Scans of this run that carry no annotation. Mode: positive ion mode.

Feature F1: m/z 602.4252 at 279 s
```
77.0422  0.008
121.0635  0.022
135.0775  0.011
147.0780  0.011
165.0900  0.021
177.1172  0.018
191.1023  0.030
203.1406  0.013
233.1931  0.012
253.1445  0.007
277.2176  0.042
453.7578  0.015
602.4227  1.000
```

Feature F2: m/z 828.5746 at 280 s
```
133.0853  0.076
184.0728  0.027
184.0818  0.054
208.1397  0.038
208.1866  0.038
253.2119  0.189
277.2187  0.044
695.4448  0.139
769.4598  0.147
828.5704  1.000
```

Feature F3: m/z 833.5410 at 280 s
```
127.0828  0.007
133.0853  0.015
163.1120  0.020
195.1026  0.009
195.1209  0.022
212.1232  0.009
212.1338  0.021
213.1152  0.019
213.1677  0.028
219.1725  0.113
417.1603  0.026
524.2703  0.015
524.2848  0.022
573.4794  0.008
647.4863  0.016
647.5042  0.008
648.4978  0.100
648.5158  0.073
714.4608  0.026
770.5096  0.593
798.4944  0.036
815.5388  0.036
825.0079  0.009
833.5435  1.000
```

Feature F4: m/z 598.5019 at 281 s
```
89.0614  0.063
165.0907  0.107
209.1197  0.088
315.1831  0.395
427.3017  0.385
427.3165  0.115
469.3419  0.120
469.3671  0.024
581.2400  0.053
581.4662  0.053
581.4789  0.399
598.5015  1.000
```

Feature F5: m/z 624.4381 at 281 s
```
215.1437  0.056
216.1469  0.052
223.0522  0.140
224.0548  0.169
225.0556  0.107
226.0595  0.052
271.2035  0.054
272.2104  0.112
273.2129  0.079
279.1150  0.087
280.1171  0.137
281.1212  0.090
335.1831  0.052
336.1778  0.170
337.1796  0.102
338.1837  0.093
399.0654  0.062
434.1645  0.060
435.1468  0.045
454.1232  0.163
455.1256  0.280
456.1302  0.273
510.1914  0.102
511.1911  0.634
512.1924  1.000
567.2523  0.169
568.2548  0.817
624.4344  0.808
```

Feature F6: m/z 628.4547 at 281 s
```
119.0535  0.030
161.0565  0.012
187.0736  0.006
237.1136  0.007
273.1763  0.023
293.1412  0.066
405.2631  0.064
481.2898  0.143
593.4233  0.163
611.4269  0.023
611.4775  0.011
628.4512  1.000
```

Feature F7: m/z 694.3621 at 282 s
```
74.0979  0.040
223.0492  0.022
279.1157  0.027
335.1766  0.048
433.1614  0.011
453.1319  0.030
509.1863  0.159
565.2438  0.075
579.5289  0.126
621.3093  1.000
```

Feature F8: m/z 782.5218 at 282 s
```
125.0033  0.029
184.0737  1.000
241.1612  0.068
593.5132  0.085
623.4872  0.207
720.2797  0.047
721.2952  0.047
722.2526  0.707
722.2916  0.379
764.5157  0.417
```

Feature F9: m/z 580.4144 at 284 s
```
57.0736  0.031
121.0628  0.008
163.1092  0.009
233.1846  0.016
233.1980  0.011
277.2219  0.011
515.8394  0.031
580.4114  1.000
```

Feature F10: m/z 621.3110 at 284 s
```
57.0727  0.007
141.0698  0.007
147.1168  0.009
159.0806  0.015
175.0150  0.007
193.0413  0.009
205.0404  0.016
213.1644  0.017
215.1429  0.040
223.0519  0.144
241.0622  0.022
241.1961  0.015
243.1743  0.018
244.9967  0.009
271.2052  0.092
279.1142  0.132
297.1251  0.021
321.0294  0.011
335.1767  0.122
377.0891  0.016
397.0594  0.048
433.1530  0.052
453.1216  0.213
509.1834  0.613
565.2457  0.365
619.3284  0.009
621.3066  1.000
```

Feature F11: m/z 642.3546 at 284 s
```
223.0508  0.037
224.0485  0.019
225.0637  0.031
271.2109  0.020
272.2062  0.018
279.1227  0.019
281.1147  0.019
335.1782  0.020
338.1893  0.038
453.1225  0.024
455.1334  0.036
456.1369  0.032
457.1214  0.028
457.1393  0.039
499.3554  0.017
509.1825  0.053
509.2041  0.021
511.1895  0.035
512.1953  0.185
513.1951  0.142
565.2431  0.062
568.2500  0.057
569.2599  0.126
621.3145  0.072
624.3145  0.146
624.3719  0.019
625.3200  1.000
642.3522  0.247
```

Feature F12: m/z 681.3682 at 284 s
```
215.1434  0.014
223.0509  0.040
271.2048  0.036
279.1133  0.039
335.1761  0.063
397.0564  0.011
453.1201  0.080
509.1832  0.313
565.2456  0.243
621.3069  1.000
622.3125  0.011
681.3680  0.043
```

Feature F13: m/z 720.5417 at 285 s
```
83.0868  0.050
100.1129  0.634
233.1902  0.035
277.2146  0.072
433.1517  0.023
479.2622  0.025
509.1788  0.041
565.2438  0.041
621.3055  0.615
720.5317  1.000
```

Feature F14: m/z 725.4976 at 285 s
```
102.1279  0.032
103.1339  0.017
455.1229  0.006
623.3257  0.017
624.3106  0.064
643.2869  0.436
684.2223  0.024
720.5135  0.010
723.1452  0.005
723.2078  0.008
725.4908  1.000
```

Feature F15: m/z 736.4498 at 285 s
```
74.0972  0.033
116.1069  0.281
116.1438  0.838
135.0841  0.030
221.1157  0.036
241.1460  0.059
621.3074  0.253
622.2876  0.032
623.3020  0.095
736.4433  1.000
```

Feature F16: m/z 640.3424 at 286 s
```
223.0504  0.020
224.0542  0.020
271.2065  0.010
272.2082  0.015
279.1163  0.016
280.1163  0.018
281.1186  0.012
335.1758  0.015
336.1804  0.022
337.1817  0.017
453.1216  0.011
454.1252  0.035
455.1276  0.038
509.1858  0.017
510.1869  0.103
511.1909  0.176
566.2505  0.052
567.2522  0.162
622.3104  0.108
623.3151  1.000
640.3424  0.166
```

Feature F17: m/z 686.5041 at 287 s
```
100.1124  0.008
133.0828  0.016
243.1791  0.011
626.3143  0.206
626.3470  0.060
627.3233  0.029
643.3124  0.012
644.2947  0.122
644.3402  0.012
645.2999  0.696
669.4843  0.054
669.5189  0.020
686.4991  1.000
```

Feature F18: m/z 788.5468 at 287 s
```
151.0933  0.232
167.1527  0.198
167.1638  0.254
168.1122  0.331
168.1526  0.596
184.0715  0.533
233.1884  0.144
313.2310  0.167
335.2570  0.662
337.2713  0.433
339.2941  0.470
399.2577  0.643
401.2109  0.189
529.2782  0.217
621.2914  0.411
621.3171  0.999
638.3192  0.198
638.3442  0.417
647.4964  1.000
647.5184  0.160
727.4611  0.636
735.4825  0.171
753.5543  0.582
770.5532  0.916
770.5743  0.131
771.3960  0.458
771.4598  0.262
771.5314  0.546
```

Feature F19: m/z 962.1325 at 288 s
```
89.0621  0.011
121.0650  0.013
131.0836  0.007
193.1244  0.008
233.1841  0.009
643.2873  0.038
953.5576  0.028
962.1243  1.000
```

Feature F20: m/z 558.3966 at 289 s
```
57.0739  0.053
88.1155  0.055
113.1332  0.012
121.0650  0.032
558.3994  1.000
```

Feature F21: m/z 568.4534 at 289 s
```
101.0606  0.086
271.1575  0.053
383.2812  0.070
383.2971  0.063
401.3019  0.064
451.2345  0.045
511.1904  0.048
512.2040  0.024
551.4529  0.200
568.4583  1.000
```

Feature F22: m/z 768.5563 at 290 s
```
88.0208  0.050
126.0206  0.124
184.0769  0.029
269.2307  0.035
352.1808  0.020
609.4708  0.333
627.4794  0.080
627.5078  0.080
643.5349  0.189
722.5669  0.115
750.4935  0.214
750.5212  0.292
750.5554  0.351
751.4875  0.058
768.5581  1.000
```

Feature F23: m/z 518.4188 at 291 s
```
100.1122  0.308
419.3174  0.034
518.4182  1.000
```

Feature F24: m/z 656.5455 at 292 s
```
89.0583  0.012
100.1136  0.006
119.0845  0.029
133.0882  0.034
165.0892  0.042
177.1070  0.008
177.1162  0.015
209.1201  0.023
271.1723  0.024
277.2101  0.010
359.1969  0.077
359.2201  0.016
471.3242  0.250
527.3875  0.097
527.4203  0.014
630.4215  0.026
639.3597  0.024
639.3889  0.016
639.4135  0.105
639.4941  0.027
639.5159  0.078
656.5444  1.000
```

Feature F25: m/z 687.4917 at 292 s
```
59.0646  0.024
627.3182  1.000
687.4860  0.826
```

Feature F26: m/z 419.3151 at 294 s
```
57.0743  0.021
71.0868  0.165
127.1489  0.339
149.0226  1.000
275.1614  0.738
293.1713  0.144
```

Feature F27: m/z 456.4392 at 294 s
```
104.0713  0.037
104.0752  0.012
271.1508  0.040
327.2271  0.033
439.3404  0.038
456.4378  1.000
```

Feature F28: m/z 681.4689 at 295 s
```
453.1134  0.021
479.1703  0.011
509.1833  0.091
535.2350  0.044
565.2411  0.262
591.3069  0.025
621.3088  1.000
681.4675  0.915
```

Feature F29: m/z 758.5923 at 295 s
```
100.1136  0.114
177.1115  0.068
184.0726  1.000
277.2173  0.073
545.3671  0.246
573.4877  0.070
599.4824  0.053
617.5150  0.072
643.4781  0.074
741.5800  0.119
```

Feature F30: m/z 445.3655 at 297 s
```
69.0698  0.041
89.0632  0.047
121.0647  0.027
125.1330  0.028
307.2911  0.022
315.1868  0.176
316.1827  0.287
341.0316  0.069
427.3517  0.051
428.3085  1.000
```

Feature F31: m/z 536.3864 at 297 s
```
225.1801  0.081
281.0513  0.090
536.3870  1.000
```

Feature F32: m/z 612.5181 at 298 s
```
121.0637  0.042
133.0871  0.032
165.0907  0.070
253.1364  0.011
315.1708  0.259
315.1819  0.091
427.3046  0.372
483.3696  0.113
595.4720  0.033
595.4979  0.050
595.5220  0.050
612.5162  1.000
```

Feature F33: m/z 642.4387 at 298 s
```
105.0717  0.181
185.0930  0.062
233.1950  0.087
277.2168  0.028
385.2931  0.089
625.3403  0.256
625.4142  1.000
```

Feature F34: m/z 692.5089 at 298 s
```
57.0710  0.011
59.0530  0.011
207.0961  0.085
595.2275  0.144
692.5077  1.000
```

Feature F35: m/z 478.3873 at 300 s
```
88.0746  0.044
88.1127  0.708
478.3853  1.000
```

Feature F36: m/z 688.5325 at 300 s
```
133.0839  0.023
163.1101  0.042
503.2992  0.073
559.3824  0.155
671.4211  0.068
671.4883  0.051
671.5054  0.025
688.5304  1.000
```

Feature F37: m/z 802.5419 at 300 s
```
100.1157  0.006
177.1059  0.006
182.1642  0.006
184.0724  0.143
589.4025  0.022
661.4833  0.074
687.5090  0.024
784.5761  0.055
802.5350  1.000
```

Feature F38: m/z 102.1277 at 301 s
```
58.0664  0.023
60.0467  0.196
60.0843  0.184
102.1301  1.000
```

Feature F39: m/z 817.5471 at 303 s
```
147.0800  0.007
163.1118  0.075
179.1061  0.078
203.1437  0.007
217.1602  0.007
219.1726  0.320
235.1615  0.005
235.1730  0.011
308.1239  0.006
346.1731  0.023
364.1824  0.093
470.2308  0.083
482.2099  0.010
526.2875  0.082
576.2469  0.009
576.2795  0.048
582.3537  0.041
614.3245  0.012
632.3017  0.015
632.3343  0.150
688.3884  0.330
744.4609  0.149
800.4976  0.070
800.5258  0.094
817.5451  1.000
```

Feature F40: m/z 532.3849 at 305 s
```
89.0623  0.019
100.1105  0.014
121.0620  0.018
133.0839  0.033
147.0742  0.006
165.0924  0.009
177.1155  0.032
189.1657  0.010
233.1740  0.011
233.1879  0.057
253.1441  0.008
277.2119  0.048
321.2389  0.034
403.2285  0.138
403.2541  0.010
515.3535  0.381
532.3807  1.000
```

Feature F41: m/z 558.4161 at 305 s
```
57.0724  0.024
93.0713  0.009
121.0641  0.047
165.0899  0.147
177.0782  0.005
179.0704  0.063
190.0160  0.024
219.1768  0.009
233.1899  0.024
277.2093  0.010
277.2206  0.018
291.2023  0.020
317.1360  0.263
475.0277  0.019
558.4120  1.000
```

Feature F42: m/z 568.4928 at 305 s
```
121.0658  0.080
133.0873  0.096
165.0883  0.053
271.1516  0.208
271.1698  0.034
383.2737  0.173
439.3386  0.044
551.4717  0.073
568.4890  1.000
```

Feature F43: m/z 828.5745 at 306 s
```
147.0819  0.009
184.0746  0.016
277.2201  0.018
769.4918  0.013
784.5049  0.013
810.6062  0.007
828.5700  1.000
```

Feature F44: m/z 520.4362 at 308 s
```
88.0762  0.052
88.1122  0.352
369.3525  0.021
520.4343  1.000
```

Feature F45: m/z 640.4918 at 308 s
```
83.0838  0.035
100.1128  0.102
223.0502  0.029
225.0572  0.029
272.2029  0.032
454.1440  0.041
510.1841  0.087
511.1915  0.130
567.2520  0.280
623.3178  1.000
623.3499  0.108
640.4911  0.770
```

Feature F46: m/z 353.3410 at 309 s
```
69.0696  0.295
353.3366  1.000
```

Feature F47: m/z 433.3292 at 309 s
```
71.0882  0.034
85.1019  0.092
99.1183  0.040
127.1464  0.087
141.1629  0.029
149.0219  0.316
275.1651  0.174
289.1743  0.048
289.1870  0.242
321.0348  0.014
433.3274  1.000
```

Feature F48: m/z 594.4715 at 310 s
```
59.0661  0.058
239.2040  0.155
577.4413  0.060
594.4707  1.000
```

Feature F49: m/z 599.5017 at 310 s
```
59.0629  0.447
87.0435  0.043
165.0889  0.088
277.2140  0.076
495.2658  0.153
599.5012  1.000
```

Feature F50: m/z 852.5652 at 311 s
```
184.0740  0.257
575.5037  1.000
623.5145  0.178
633.1565  0.020
649.5160  0.162
664.4413  0.163
765.4294  0.208
834.6226  0.172
835.5234  0.206
```

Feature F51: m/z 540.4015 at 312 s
```
57.0776  0.049
161.0549  0.082
540.4013  1.000
```

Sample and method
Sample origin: Rattus norvegicus
Method: positive mode
Material: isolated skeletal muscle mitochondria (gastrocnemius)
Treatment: rest (no exercise)
Strain: high capacity runner (HCR)
Project: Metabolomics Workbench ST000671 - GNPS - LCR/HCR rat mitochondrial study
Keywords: Metabolomics Workbench, ST000671, MS analysis
